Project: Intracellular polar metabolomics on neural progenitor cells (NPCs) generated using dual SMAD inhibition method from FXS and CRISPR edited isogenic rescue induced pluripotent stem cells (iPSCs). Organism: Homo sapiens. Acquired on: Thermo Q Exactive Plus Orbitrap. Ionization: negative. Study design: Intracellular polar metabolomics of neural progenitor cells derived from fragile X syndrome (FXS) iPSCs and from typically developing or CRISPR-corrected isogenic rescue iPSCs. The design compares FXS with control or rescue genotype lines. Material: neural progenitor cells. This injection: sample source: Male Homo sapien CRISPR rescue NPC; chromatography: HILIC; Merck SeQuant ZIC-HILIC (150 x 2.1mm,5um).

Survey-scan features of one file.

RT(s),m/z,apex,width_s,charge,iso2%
464,130.956,1.9e5,6,-,-
464,138.018,1.7e5,70,-,-
464,228.000,1.3e5,11,-,-
464,243.044,1.2e5,25,-,-
464,197.092,1.1e5,41,-,-
464,175.996,8.9e4,7,-,-
464,369.121,8.4e4,7,-,-
464,256.059,1.0e5,9,-,-
465,87.007,9.0e5,40,-,-
465,159.067,8.8e5,10,-,-
465,90.008,8.6e5,6,-,-
465,93.008,8.2e5,6,-,-
465,186.078,8.0e5,9,-,-
465,175.062,7.9e5,6,-,-
465,107.024,7.8e5,6,-,-
465,228.993,7.7e5,17,-,-
465,124.050,7.6e5,6,-,-
465,108.019,7.2e5,6,-,-
465,150.066,6.9e5,6,-,-
465,82.040,6.7e5,6,-,-
465,81.044,6.7e5,6,-,-
465,147.067,6.6e5,10,-,-
465,110.035,6.3e5,6,-,-
465,105.045,6.2e5,9,-,-
465,95.024,6.0e5,6,-,-
465,199.804,6.0e5,10,-,-
465,162.066,5.3e5,6,-,-
465,189.077,5.3e5,10,-,-
465,172.062,5.2e5,6,-,-
465,149.045,4.9e5,31,-,-
465,173.046,4.6e5,10,-,-
465,177.077,4.5e5,10,-,-
465,173.082,4.4e5,6,-,-
465,116.024,4.4e5,6,-,-
465,187.062,4.4e5,10,-,-
465,160.051,4.1e5,10,-,-
465,135.030,4.0e5,16,-,-
465,144.056,3.8e5,10,-,-
465,146.035,3.8e5,6,-,-
465,146.071,3.6e5,9,-,-
